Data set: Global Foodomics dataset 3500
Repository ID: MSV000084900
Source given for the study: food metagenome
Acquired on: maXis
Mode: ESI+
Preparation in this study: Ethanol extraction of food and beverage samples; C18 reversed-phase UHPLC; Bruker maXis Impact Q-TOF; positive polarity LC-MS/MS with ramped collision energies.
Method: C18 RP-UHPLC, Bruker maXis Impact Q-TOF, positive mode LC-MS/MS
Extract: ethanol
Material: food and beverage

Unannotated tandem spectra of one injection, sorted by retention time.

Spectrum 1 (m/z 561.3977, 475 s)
561.397=100%

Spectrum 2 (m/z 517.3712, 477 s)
193.081=2%;517.370=100%

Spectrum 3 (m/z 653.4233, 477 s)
184.073=24%;339.247=3%;653.425=100%

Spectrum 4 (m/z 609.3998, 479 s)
109.103=8%;200.953=5%;283.274=7%;423.196=5%;467.373=29%;468.376=9%;
606.418=8%;609.395=100%

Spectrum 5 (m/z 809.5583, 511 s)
146.982=7%;184.073=100%;207.998=8%;216.919=5%;353.267=5%;354.268=4%;
551.514=6%;623.499=6%;624.503=5%;747.489=8%;806.558=7%;807.568=9%;
809.558=78%

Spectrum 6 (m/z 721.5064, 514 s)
165.050=3%;184.072=19%;393.265=6%;577.520=4%;721.506=100%

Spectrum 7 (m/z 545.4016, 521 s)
207.995=4%;545.402=100%

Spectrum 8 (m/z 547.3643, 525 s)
128.955=27%;493.999=28%;545.400=89%;547.358=100%

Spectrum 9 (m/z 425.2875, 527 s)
425.218=5%;425.287=100%

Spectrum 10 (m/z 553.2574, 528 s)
419.184=7%;550.628=100%;551.362=5%;551.632=61%;553.258=45%

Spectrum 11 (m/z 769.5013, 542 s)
140.067=6%;184.073=100%;195.002=53%;395.276=47%;396.282=8%;575.506=5%;
597.479=8%;769.499=14%

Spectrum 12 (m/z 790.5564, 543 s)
184.073=100%;185.076=5%;603.537=21%;604.536=8%;605.548=21%;606.548=8%

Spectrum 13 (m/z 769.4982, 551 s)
128.952=6%;184.073=100%;195.003=67%;196.007=9%;209.078=8%;575.501=15%;
597.492=11%;599.495=5%;767.493=6%;769.494=28%

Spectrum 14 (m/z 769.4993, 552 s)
164.009=7%;184.073=100%;195.003=79%;373.237=7%;575.507=12%;576.504=8%;
597.486=9%;767.474=5%;769.496=20%

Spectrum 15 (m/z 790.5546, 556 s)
184.074=100%;185.077=10%;198.977=6%;341.307=6%;603.531=24%;604.534=11%;
605.547=22%;606.555=9%

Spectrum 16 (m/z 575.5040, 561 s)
200.955=6%;573.363=7%;573.435=100%;575.502=12%

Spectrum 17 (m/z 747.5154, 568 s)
95.085=7%;109.102=11%;123.115=7%;137.134=5%;184.073=100%;185.076=10%;
239.239=11%;263.236=13%;313.272=6%;337.281=8%;338.282=5%;361.270=6%;
573.494=6%;575.505=94%;576.510=50%;577.510=15%;603.541=17%;605.550=27%;
606.551=8%;747.517=10%

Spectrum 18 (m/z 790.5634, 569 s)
184.073=100%;185.075=11%;198.976=7%;603.533=19%;604.536=8%;605.551=17%;
606.548=6%

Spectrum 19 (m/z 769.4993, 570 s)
184.074=52%;195.003=100%;371.159=4%;575.501=15%;597.483=5%;769.498=16%

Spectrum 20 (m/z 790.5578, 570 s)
184.073=100%;185.077=9%;198.975=8%;603.537=18%;604.535=11%;605.549=18%;
606.555=6%

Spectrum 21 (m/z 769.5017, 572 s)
184.074=35%;195.004=100%;196.005=4%;575.501=9%;597.485=7%;769.497=21%

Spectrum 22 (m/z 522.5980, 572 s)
184.885=5%;522.598=100%

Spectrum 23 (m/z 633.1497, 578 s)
95.084=2%;184.886=3%;223.062=3%;225.061=4%;283.051=2%;283.262=2%;
299.069=3%;300.065=3%;301.061=2%;355.069=3%;356.075=4%;357.067=9%;
358.077=3%;373.100=2%;423.302=2%;424.310=2%;493.428=2%;631.466=3%;
633.149=100%

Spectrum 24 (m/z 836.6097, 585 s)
119.085=5%;123.043=9%;146.980=9%;184.072=36%;207.997=10%;256.265=34%;
266.282=5%;274.280=5%;401.263=5%;476.482=13%;494.493=100%;495.500=45%;
496.495=6%;512.505=53%;513.508=15%;575.501=6%;577.518=26%;578.527=6%;
652.542=7%;652.602=5%;653.541=6%;653.603=5%;655.561=15%;697.522=5%;
776.581=10%;782.555=11%;834.518=6%

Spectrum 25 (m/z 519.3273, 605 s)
121.063=35%;123.042=54%;181.082=25%;223.089=19%;277.141=22%;279.163=18%;
295.150=21%;298.345=20%;357.146=23%;393.296=20%;451.337=96%;517.280=27%;
517.366=100%;517.454=19%;519.328=21%

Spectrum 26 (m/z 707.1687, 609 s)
123.039=1%;184.072=10%;200.954=1%;223.063=2%;225.060=3%;281.047=2%;
286.012=1%;287.007=1%;297.086=2%;299.061=2%;301.057=3%;341.017=1%;
343.016=2%;355.068=5%;356.073=2%;357.069=8%;358.068=2%;360.029=2%;
373.098=2%;431.093=2%;451.343=1%;477.358=4%;478.360=2%;479.360=2%;
571.471=1%;703.473=1%;705.499=3%;707.167=100%

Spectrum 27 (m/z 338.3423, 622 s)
83.086=83%;88.078=46%;93.072=63%;97.067=45%;100.076=92%;111.080=67%;
123.081=65%;128.103=45%;135.119=48%;149.134=100%;303.309=60%;338.345=93%

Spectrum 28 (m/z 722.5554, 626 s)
146.982=4%;184.072=9%;185.073=3%;209.077=3%;271.113=3%;297.124=3%;
321.203=2%;493.349=20%;494.357=6%;621.484=4%;622.489=2%;623.498=3%;
664.463=5%;685.431=4%;719.514=3%;720.523=4%;722.552=100%

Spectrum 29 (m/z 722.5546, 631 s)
80.947=1%;123.041=1%;137.055=1%;146.979=1%;181.081=1%;184.073=2%;
235.127=1%;355.279=1%;479.373=1%;493.350=3%;494.360=1%;542.481=1%;
549.484=1%;685.430=1%;719.467=1%;720.463=1%;722.553=100%

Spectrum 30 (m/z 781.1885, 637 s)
146.981=2%;184.073=14%;223.063=4%;224.064=2%;225.045=2%;225.062=2%;
281.050=3%;282.051=2%;283.054=2%;285.008=2%;299.060=3%;300.062=2%;
301.059=3%;343.017=2%;355.069=7%;356.069=8%;357.072=6%;358.064=2%;
359.030=4%;361.027=2%;371.103=2%;372.100=2%;373.100=1%;429.087=2%;
431.088=4%;519.364=3%;545.380=2%;781.188=100%

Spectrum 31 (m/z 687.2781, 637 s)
215.128=8%;237.111=4%;409.334=12%;431.317=11%;519.366=100%;520.369=32%;
521.376=4%;545.381=16%;546.383=9%;547.470=35%;548.472=12%;685.437=14%

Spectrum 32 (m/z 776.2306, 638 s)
73.046=7%;149.045=9%;184.073=14%;223.063=31%;225.045=12%;267.000=10%;
281.051=18%;285.009=22%;299.062=33%;300.062=13%;301.064=6%;341.018=18%;
355.071=100%;356.071=31%;357.067=19%;359.027=31%;360.034=7%;361.033=6%;
371.100=33%;372.108=8%;373.090=8%;415.039=6%;429.088=20%;430.092=10%;
431.089=7%;445.120=12%;520.363=6%;631.565=9%

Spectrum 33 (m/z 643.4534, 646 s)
121.103=6%;123.044=13%;137.056=9%;153.093=6%;169.047=7%;181.082=6%;
209.076=8%;237.118=5%;251.124=6%;273.187=6%;284.119=5%;289.178=11%;
317.211=29%;318.211=7%;327.247=5%;355.282=6%;367.176=9%;377.270=5%;
443.274=12%;507.368=16%;555.408=10%;585.492=7%;640.439=9%;640.953=6%;
641.422=9%;643.454=100%

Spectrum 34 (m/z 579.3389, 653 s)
80.948=25%;82.944=11%;123.042=10%;183.177=8%;193.081=6%;211.204=8%;
271.112=7%;271.189=6%;282.279=11%;285.242=14%;293.173=5%;295.118=6%;
295.278=6%;299.230=9%;299.307=7%;310.317=7%;324.289=18%;383.314=7%;
521.380=100%;522.384=33%;523.386=7%;576.415=6%;577.291=8%;577.403=9%;
577.476=5%;577.514=5%;579.343=14%

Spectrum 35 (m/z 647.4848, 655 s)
319.226=18%;321.243=9%;327.253=7%;445.292=6%;557.419=6%;558.422=4%;
559.429=5%;644.457=4%;645.471=100%;647.484=71%

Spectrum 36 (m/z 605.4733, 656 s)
107.967=6%;123.116=2%;209.083=2%;271.190=2%;283.264=2%;293.209=18%;
294.213=7%;299.221=3%;311.146=2%;313.270=4%;321.202=3%;321.238=3%;
327.253=4%;328.259=4%;349.235=10%;350.237=2%;355.281=2%;411.347=7%;
412.346=2%;433.334=2%;487.422=2%;521.379=35%;522.384=12%;602.514=4%;
603.407=6%;603.450=5%;603.536=2%;605.475=100%

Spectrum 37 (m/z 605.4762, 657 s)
107.969=4%;109.101=3%;123.039=4%;137.055=3%;181.086=3%;243.161=3%;
251.125=3%;265.134=4%;271.113=3%;293.211=22%;294.220=3%;313.276=3%;
321.240=22%;339.286=3%;349.234=11%;383.310=4%;411.345=9%;521.381=29%;
522.384=15%;547.398=4%;602.528=5%;603.350=5%;603.457=7%;603.531=6%;
605.475=100%

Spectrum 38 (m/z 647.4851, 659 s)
319.224=20%;320.228=4%;321.239=5%;327.250=5%;445.291=8%;557.419=14%;
558.421=5%;559.436=5%;645.469=100%;647.484=45%

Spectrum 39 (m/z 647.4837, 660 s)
319.225=25%;320.230=5%;327.255=7%;445.293=8%;557.423=15%;558.424=9%;
645.470=100%;647.484=35%

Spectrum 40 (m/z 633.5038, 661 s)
109.099=5%;123.043=5%;137.056=4%;211.203=5%;243.161=5%;263.165=4%;
265.140=7%;293.209=11%;294.211=6%;321.238=4%;327.261=5%;335.261=4%;
339.293=4%;349.239=7%;383.311=6%;411.343=8%;439.379=10%;440.385=6%;
467.411=9%;545.414=7%;547.396=33%;548.399=14%;573.412=7%;630.513=5%;
630.547=5%;631.490=100%;633.504=75%

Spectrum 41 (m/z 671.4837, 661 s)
139.112=6%;181.084=11%;184.074=11%;237.153=6%;261.147=14%;293.169=11%;
296.159=6%;319.232=12%;337.269=10%;367.174=6%;381.168=6%;384.319=6%;
447.309=6%;507.401=22%;584.433=7%;668.465=6%;669.327=10%;669.425=27%;
669.475=23%;671.484=100%

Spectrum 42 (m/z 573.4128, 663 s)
109.100=4%;123.042=2%;127.113=4%;137.059=3%;137.134=2%;181.083=3%;
191.072=2%;208.099=2%;223.092=2%;251.143=2%;271.190=18%;272.190=2%;
293.170=7%;294.178=2%;303.229=2%;325.164=2%;407.318=7%;408.321=2%;
429.292=5%;430.299=2%;463.376=13%;464.381=6%;485.363=5%;486.365=4%;
571.309=2%;571.415=2%;571.469=3%;573.412=100%

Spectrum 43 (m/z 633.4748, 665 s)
80.946=4%;109.101=6%;123.040=6%;123.118=5%;279.191=10%;293.210=12%;
294.212=4%;319.225=29%;320.227=6%;321.243=5%;339.292=8%;341.145=4%;
375.249=9%;405.260=4%;545.415=9%;547.397=8%;573.417=17%;574.411=5%;
575.420=6%;631.373=5%;631.491=100%;633.469=78%

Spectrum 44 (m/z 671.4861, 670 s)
109.100=1%;187.148=1%;205.158=1%;211.204=2%;289.181=1%;291.197=1%;
317.209=20%;318.212=5%;319.222=3%;355.283=7%;356.290=1%;377.273=1%;
381.303=1%;405.295=1%;421.291=1%;443.278=10%;444.280=3%;445.290=3%;
535.398=2%;561.456=1%;583.433=12%;584.437=4%;585.443=3%;611.471=1%;
668.399=1%;669.336=1%;669.439=2%;671.486=100%

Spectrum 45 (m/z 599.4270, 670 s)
81.070=8%;109.104=7%;179.064=5%;181.084=5%;197.077=6%;251.122=6%;
267.121=6%;299.221=15%;327.250=7%;339.283=6%;383.313=6%;399.251=6%;
489.395=13%;511.375=10%;535.398=24%;596.377=6%;597.311=14%;597.511=7%;
599.428=100%

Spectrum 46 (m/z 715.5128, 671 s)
137.057=3%;147.869=3%;165.168=4%;173.114=3%;181.082=4%;193.186=2%;
207.098=3%;275.201=3%;279.156=3%;305.171=4%;311.260=3%;333.203=32%;
334.211=4%;335.213=6%;383.312=5%;409.337=3%;459.270=9%;460.277=4%;
573.490=16%;574.499=5%;613.483=4%;627.458=12%;628.465=4%;712.490=8%;
713.446=3%;713.494=10%;713.579=3%;715.511=100%

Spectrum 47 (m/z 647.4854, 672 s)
95.086=1%;97.102=2%;99.081=1%;155.145=2%;263.162=6%;291.196=2%;
293.210=6%;294.214=1%;321.240=18%;322.242=4%;323.255=3%;327.252=8%;
328.262=1%;355.287=5%;447.307=2%;475.342=10%;476.342=4%;503.368=3%;
505.387=2%;509.421=2%;531.407=13%;532.406=3%;533.418=4%;557.419=3%;
559.424=2%;562.421=2%;645.471=31%;647.486=100%

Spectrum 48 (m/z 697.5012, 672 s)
81.068=3%;123.040=9%;181.083=4%;209.082=3%;253.104=5%;279.157=3%;
291.187=4%;293.139=4%;307.151=3%;317.206=13%;318.217=3%;323.150=4%;
381.300=7%;407.316=4%;409.255=4%;417.264=4%;419.278=4%;443.276=5%;
445.291=5%;535.401=11%;561.410=7%;598.478=4%;609.453=9%;610.460=4%;
695.335=4%;695.384=4%;695.477=7%;697.502=100%

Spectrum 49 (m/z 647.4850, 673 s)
123.042=2%;155.143=3%;183.176=3%;263.163=10%;293.211=11%;294.212=3%;
321.241=15%;323.257=3%;327.256=4%;328.261=2%;355.285=5%;356.279=2%;
383.313=2%;389.229=3%;447.303=6%;449.324=2%;475.340=5%;477.352=2%;
503.371=3%;531.405=11%;532.401=3%;533.417=3%;557.416=3%;559.432=2%;
560.432=2%;561.411=5%;645.469=52%;647.485=100%

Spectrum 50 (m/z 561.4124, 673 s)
135.078=5%;179.064=6%;211.093=6%;255.120=5%;257.175=17%;279.156=10%;
282.279=13%;291.177=5%;295.155=4%;310.326=8%;333.161=6%;451.375=13%;
452.385=4%;473.358=7%;558.489=8%;559.310=8%;559.419=23%;559.513=29%;
561.408=100%

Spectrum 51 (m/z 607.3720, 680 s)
80.948=25%;82.944=13%;99.081=9%;123.042=6%;197.079=6%;283.256=5%;
295.146=4%;323.141=4%;324.288=5%;325.164=4%;327.250=10%;349.233=6%;
355.285=14%;411.347=8%;433.327=6%;434.328=7%;467.410=10%;549.412=100%;
550.418=47%;551.421=9%;604.438=4%;605.430=25%
